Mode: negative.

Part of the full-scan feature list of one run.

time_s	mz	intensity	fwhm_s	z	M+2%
216	595.144	5.2e1	8	-	-
216	703.049	4.9e1	5	-	-
217	711.074	5.2e2	7	1	75
217	817.003	3.0e1	8	-	-
219	190.051	9.3e1	4	-	-
219	161.893	2.8e1	9	-	-
220	508.100	5.8e2	3	-	-
221	1133.305	1.5e2	6	-	-
222	971.134	8.0e1	7	-	-
222	755.203	6.3e1	5	-	-
222	592.126	5.1e1	8	-	-
223	739.211	3.1e4	4	1	6
223	795.134	3.0e2	3	-	-
224	160.893	4.7e1	9	-	-
225	325.096	1.8e2	4	-	-
227	972.478	3.3e3	3	1	-
227	663.316	2.4e3	4	1	-
227	1281.637	1.2e3	3	-	-
227	354.156	8.9e2	4	-	-
227	422.061	4.6e2	5	-	-
227	603.295	3.4e2	3	-	-
227	1122.405	2.2e2	3	-	-
227	661.300	6.5e1	6	-	-
228	295.138	6.5e2	4	-	-
228	386.122	4.0e2	5	-	-
228	836.169	3.0e1	8	-	-
232	593.151	2.8e3	3	1	-
232	826.237	1.3e2	5	-	-
233	549.086	1.6e3	3	1	17
233	755.209	6.7e1	6	-	-
233	156.895	3.1e1	21	-	-
235	245.080	6.7e2	4	-	-
235	287.057	4.3e2	3	-	-
235	506.121	3.9e2	3	-	-
235	703.031	3.8e2	4	-	-
235	432.966	2.0e2	4	-	-
235	628.071	1.8e2	3	-	-
235	347.008	1.5e2	6	-	-
235	391.000	9.7e1	4	-	-
235	922.141	8.4e1	5	-	-
235	165.020	6.0e1	4	-	-
235	285.044	5.0e1	3	-	-
236	598.231	1.2e3	3	-	-
236	294.138	3.4e2	4	-	-
236	387.205	2.6e2	3	-	-
236	205.052	1.2e2	7	-	-
236	122.970	5.6e1	14	-	-
236	223.064	4.3e1	6	-	-
237	386.123	5.7e1	4	-	-
238	609.149	1.5e4	4	1	6
238	711.075	5.6e2	4	1	-
238	607.135	2.5e2	5	-	-
238	608.142	1.8e2	4	-	-
238	752.044	1.4e2	6	-	-
238	737.036	1.3e2	3	-	-
238	754.043	1.2e2	6	-	-
238	714.079	9.5e1	3	-	-
238	735.023	9.1e1	7	1	-
238	756.047	8.0e1	6	-	-
238	431.195	7.4e1	3	-	-
239	718.322	1.4e3	4	1	12
239	754.294	4.8e1	4	-	-
242	389.257	6.0e1	6	-	-
243	551.311	1.5e2	4	-	-
244	755.208	1.3e2	7	1	-
244	681.064	2.9e1	6	-	-
245	770.194	1.5e2	3	-	-
245	626.149	8.1e1	7	-	-
246	549.296	1.3e2	6	-	-
246	156.896	3.7e1	33	-	-
247	161.894	3.4e1	37	-	-
247	158.895	3.0e1	24	-	-
247	593.319	2.5e1	7	-	-
250	563.102	1.4e3	4	-	-
250	164.897	3.2e1	16	-	-
250	549.292	3.0e1	13	-	-
254	1187.319	2.5e3	5	1	23
254	593.742	4.1e2	4	-	-
254	403.097	3.1e2	3	-	-
254	447.096	1.7e2	3	-	-
254	610.164	4.0e1	9	-	-
255	739.049	4.5e2	5	-	-
255	596.172	3.7e2	5	-	-
255	736.050	2.9e2	5	-	-
255	738.047	2.4e2	5	-	-
255	735.049	1.8e2	5	-	-
255	734.065	1.0e2	4	-	-
255	1241.232	8.7e1	5	-	-
255	647.073	7.3e1	4	-	-
255	827.105	5.3e1	7	-	-
255	838.002	3.9e1	3	-	-
255	863.941	3.0e1	6	-	-
256	593.155	2.0e4	7	1	-
256	694.082	9.0e1	5	-	-
256	819.015	5.2e1	4	-	-
256	821.009	4.9e1	9	-	-
256	389.258	4.3e1	4	-	-
256	687.048	3.6e1	4	-	-
256	764.045	3.1e1	6	-	-
256	753.040	3.0e1	9	-	-
257	695.081	7.2e2	5	1	45
257	677.116	4.5e2	5	-	-
257	692.073	2.0e2	5	-	-
257	719.033	1.2e2	4	-	-
257	797.006	1.1e2	6	-	-
257	718.038	9.1e1	7	-	-
257	688.071	7.4e1	11	1	-
257	715.036	7.3e1	3	-	-
257	799.003	6.4e1	5	-	-
257	793.993	6.1e1	5	-	-
257	685.056	6.0e1	5	-	-
257	801.018	5.8e1	6	-	-
257	607.142	5.5e1	5	-	-
257	717.030	5.5e1	5	-	-
257	712.086	4.2e1	5	-	-
257	755.041	3.4e1	9	-	-
257	821.994	3.4e1	6	-	-
257	791.976	3.1e1	7	-	-
257	811.010	3.0e1	4	-	-
258	767.048	7.1e1	7	-	-
258	591.133	6.9e1	5	-	-
258	794.997	5.1e1	7	-	-
259	623.163	2.1e3	4	1	-
259	766.057	3.9e1	7	-	-
259	770.059	2.9e1	8	-	-
261	609.148	4.8e2	4	-	-
261	611.152	5.5e1	10	-	-
262	551.307	7.7e1	5	-	-
263	158.892	3.4e1	35	-	-
264	160.893	5.1e1	138	-	-
267	609.155	1.9e2	8	-	-
268	610.155	1.7e2	6	-	-
268	578.991	6.5e1	9	-	-
269	482.067	1.4e3	4	-	-
269	607.948	9.3e1	4	-	-
271	158.896	3.0e1	10	-	-
275	577.158	3.7e4	3	1	-
275	723.051	6.5e2	6	-	-
275	679.088	6.4e2	4	-	-
275	721.050	5.5e2	4	1	-
275	725.076	5.1e2	5	1	-
275	720.053	4.4e2	3	-	-
275	719.055	2.9e2	4	-	-
275	677.086	2.8e2	4	-	-
275	431.100	2.6e2	5	-	-
275	751.042	6.4e1	5	-	-
275	669.056	4.3e1	6	-	-
277	591.305	2.6e1	13	-	-
277	178.849	2.5e1	11	-	-
279	549.295	3.0e1	13	-	-
280	607.169	1.5e3	3	-	-
280	463.091	4.0e2	4	-	-
280	533.296	1.6e2	4	-	-
280	610.155	3.2e1	5	-	-
282	419.139	6.9e1	7	-	-
283	556.269	2.6e2	4	-	-
284	609.149	5.8e1	20	-	-
285	596.113	1.8e3	3	1	-
285	599.115	9.8e1	4	-	-
285	595.104	6.3e1	9	-	-
287	389.124	6.4e2	3	-	-
287	505.134	2.3e2	4	-	-
287	561.057	1.4e2	4	-	-
287	701.209	9.8e1	10	-	-
287	159.894	4.5e1	99	-	-
289	575.297	3.0e1	14	-	-
291	223.059	6.6e2	9	-	-
291	506.141	6.1e1	4	-	-
292	735.075	7.7e2	3	-	-
292	339.074	4.0e2	4	-	-
292	732.063	3.5e2	5	-	-
292	224.067	3.4e2	3	1	-
292	737.072	3.4e2	3	-	-
292	677.144	1.6e2	6	-	-
292	439.000	1.2e2	3	-	-
292	164.048	1.1e2	3	-	-
292	734.074	1.1e2	5	-	-
292	441.000	9.5e1	4	-	-
292	115.005	5.8e1	9	-	-
293	193.049	8.3e1	9	1	-
293	739.064	5.2e1	8	-	-
293	156.896	4.2e1	138	-	-
294	535.309	6.1e1	4	-	-
294	161.894	3.6e1	75	-	-
295	387.238	3.4e1	10	-	-
296	158.893	3.0e1	22	-	-
297	133.015	2.2e2	5	-	-
297	577.324	4.0e1	9	-	-
298	591.144	8.9e1	6	-	-
299	361.221	5.4e1	8	-	-
299	146.899	3.1e1	43	-	-
300	496.086	1.9e3	3	-	-
300	596.008	1.4e2	3	-	-
300	593.006	8.1e1	5	-	-
300	589.004	7.6e1	3	-	-
300	551.007	5.1e1	3	-	-
301	495.083	1.9e3	7	-	-
301	1054.296	1.1e2	4	-	-
302	471.224	3.6e2	3	-	-
302	429.216	1.2e2	3	-	-
303	389.128	1.5e2	7	-	-
306	416.107	6.1e2	3	-	-
306	448.097	1.1e2	3	-	-
307	549.299	3.9e1	6	-	-
310	585.210	5.2e1	8	-	-
310	588.212	4.7e1	6	-	-
313	731.227	4.2e1	13	-	-
314	577.324	3.8e1	13	-	-
316	462.094	2.6e2	6	-	-
316	478.090	2.5e2	4	1	-
316	533.291	3.1e1	16	-	-
317	419.139	1.9e2	5	-	-
324	164.895	3.8e1	80	-	-
330	533.300	3.4e1	4	-	-
333	387.112	6.9e1	5	-	-
333	146.900	2.7e1	24	-	-
337	905.334	8.5e1	5	-	-
338	745.267	2.8e1	5	-	-
339	144.896	2.6e1	30	-	-
341	741.285	3.8e1	5	1	-
342	601.269	1.4e2	5	1	-
342	587.163	1.3e2	7	-	-
342	543.174	7.8e1	6	-	-
352	459.230	4.7e1	5	-	-
352	557.131	3.6e1	5	-	-
353	413.221	7.1e1	3	-	-
354	587.185	4.2e1	4	-	-
356	430.124	9.6e1	5	-	-
360	492.106	2.8e2	5	-	-
360	476.110	2.3e2	4	-	-
360	487.129	2.0e2	3	-	-
360	417.217	8.6e1	8	-	-
361	341.106	1.2e2	4	-	-
361	418.211	2.7e1	6	-	-
364	248.939	2.5e1	29	-	-
366	585.181	2.7e1	8	-	-
367	686.123	5.7e1	3	-	-
367	560.252	2.9e1	5	-	-
370	713.212	2.8e1	8	-	-
378	162.894	7.8e1	150	-	-
381	339.111	3.4e1	6	-	-
382	179.108	1.4e2	4	-	-
384	161.894	3.3e1	48	-	-
386	159.894	4.4e1	147	-	-
387	597.129	2.7e1	4	-	-
388	122.970	3.6e1	82	-	-
388	146.899	2.7e1	52	-	-
390	417.213	4.1e1	6	1	-
396	160.894	4.8e1	41	-	-
401	164.895	4.4e1	50	-	-
406	243.163	3.3e1	4	-	-
410	161.892	3.7e1	16	-	-
412	162.894	6.6e1	34	-	-
429	146.900	2.9e1	41	-	-
439	162.892	6.4e1	17	-	-
441	162.895	6.2e1	30	-	-
441	156.896	3.8e1	157	-	-
447	158.894	3.5e1	9	-	-
464	158.893	2.6e1	17	-	-
467	160.893	4.7e1	96	-	-
473	162.893	5.2e1	9	-	-
475	161.894	3.5e1	64	-	-
476	158.894	3.1e1	34	-	-
482	162.894	6.6e1	167	-	-
483	146.900	3.0e1	94	-	-
487	122.970	3.9e1	60	-	-
498	402.224	5.0e1	16	-	-
501	164.895	3.6e1	38	-	-
501	454.133	3.4e1	17	-	-
502	401.220	1.8e2	15	-	-
508	161.893	3.1e1	36	-	-
509	160.893	3.9e1	7	-	-
526	159.895	4.2e1	134	-	-
531	164.892	2.8e1	9	-	-
533	160.893	4.1e1	109	-	-
537	530.092	5.2e1	7	-	-
539	164.895	3.7e1	8	-	-
541	122.971	4.3e1	29	-	-
543	200.892	2.5e1	10	-	-
545	164.897	3.3e1	8	-	-
545	161.896	2.6e1	13	-	-
549	530.084	6.2e1	10	-	-
549	635.017	2.7e1	13	-	-
552	236.105	2.7e1	10	-	-
557	164.894	3.4e1	26	-	-
557	293.179	3.3e1	9	-	-
571	146.899	2.6e1	45	-	-
576	158.894	3.1e1	40	-	-
578	156.896	2.8e1	33	-	-
586	161.893	2.6e1	44	-	-
587	164.895	2.9e1	35	-	-
614	159.894	3.5e1	49	-	-
616	161.894	2.7e1	35	-	-
618	200.893	3.0e1	43	-	-
631	164.894	2.9e1	31	-	-
632	200.893	2.8e1	9	-	-
640	146.901	2.6e1	31	-	-
644	164.895	2.7e1	60	-	-
644	200.892	2.5e1	9	-	-
652	160.894	3.3e1	28	-	-
652	156.896	2.6e1	46	-	-
654	122.972	2.8e1	7	-	-
656	200.895	3.1e1	33	-	-
677	159.895	2.6e1	40	-	-
683	160.892	2.5e1	21	-	-
686	100.969	8.2e1	635	1	-
690	200.893	3.4e1	15	-	-
692	162.892	3.2e1	8	-	-
705	162.894	3.6e1	36	-	-
709	265.152	4.6e1	10	-	-
710	156.895	2.5e1	20	-	-
719	200.894	3.1e1	28	-	-
737	160.895	3.4e1	24	-	-
740	485.287	2.7e1	5	-	-
749	200.892	2.8e1	41	-	-
753	161.896	2.6e1	24	-	-
758	100.935	3.4e1	54	-	-
760	485.288	9.0e1	27	1	-
769	159.895	2.6e1	20	-	-
774	162.894	3.9e1	89	-	-
805	200.896	3.4e1	26	-	-
812	100.935	3.7e1	38	-	-
821	162.896	3.0e1	33	-	-
835	200.894	4.3e1	61	-	-
845	162.893	2.8e1	9	-	-
846	100.935	3.8e1	39	-	-
901	158.897	2.6e1	19	-	-
903	713.182	2.8e1	9	-	-
904	116.927	2.0e2	171	-	-
908	160.894	4.3e1	41	-	-
916	162.894	5.9e1	58	-	-
916	161.894	3.4e1	38	-	-
916	925.238	3.2e1	12	-	-
916	713.195	2.7e1	8	-	-
917	146.899	2.9e1	39	-	-
925	159.895	3.9e1	46	-	-
930	156.897	4.1e1	40	-	-
934	158.895	2.9e1	14	-	-
936	161.896	2.8e1	12	-	-
936	926.241	2.7e1	5	-	-
940	713.182	4.1e1	15	-	-
940	178.849	2.9e1	9	-	-
941	926.230	2.8e1	6	-	-
942	159.897	3.3e1	6	-	-
944	713.193	4.5e1	7	-	-
944	117.927	4.3e1	95	-	-
946	925.230	3.5e1	16	-	-
946	134.895	2.9e1	16	-	-
949	713.185	3.9e1	47	-	-
949	159.895	2.9e1	30	-	-
949	199.854	2.6e1	12	-	-
954	160.893	3.0e1	26	-	-
955	176.847	2.5e1	19	-	-
957	134.897	3.1e1	16	-	-
960	178.845	3.1e1	21	-	-
962	101.935	3.4e1	81	-	-
969	925.240	4.8e1	19	-	-
969	134.895	2.8e1	26	-	-
970	199.849	3.4e1	6	-	-
973	178.848	2.6e1	12	-	-
976	741.438	2.8e1	4	-	-
981	925.223	3.9e1	9	-	-
983	925.239	2.7e1	10	-	-
990	117.925	4.7e1	23	-	-
994	201.859	2.8e1	29	-	-
996	115.920	3.4e2	146	-	-
996	383.712	4.4e1	35	-	-
996	113.928	2.9e1	53	-	-
997	199.852	4.8e1	66	-	-
1011	485.279	2.5e1	7	-	-
1013	184.866	2.8e1	7	-	-
1018	117.926	3.4e1	6	-	-
1022	452.417	3.1e1	4	-	-
1024	100.934	1.7e2	131	-	-
1025	117.926	3.7e1	21	-	-
1025	713.188	2.9e1	28	-	-
1027	200.859	9.3e1	90	-	-
1028	201.858	2.8e1	7	-	-
1032	293.182	4.9e1	21	1	-
1033	593.168	2.6e1	11	-	-
1034	485.278	2.7e1	9	-	-
1037	182.990	3.4e1	52	-	-
1038	926.236	2.8e1	18	-	-
1040	925.248	3.8e1	20	-	-
1045	199.852	3.3e1	16	-	-
1046	501.139	3.1e1	22	-	-
1050	293.179	6.2e1	14	-	-
1058	485.290	3.7e1	14	-	-
1058	167.881	2.9e1	5	-	-
1061	384.938	3.8e1	7	-	-
1063	112.986	1.5e2	73	-	-
1063	316.952	7.0e1	8	-	-
1063	588.897	4.5e1	6	-	-
1063	520.922	4.1e1	7	-	-
1064	248.963	6.9e1	9	-	-
1066	158.913	6.6e1	7	-	-
1069	146.899	3.9e1	9	-	-
1073	103.922	5.8e1	16	-	-
1074	527.705	3.8e1	10	-	-
1075	217.864	7.7e1	12	-	-
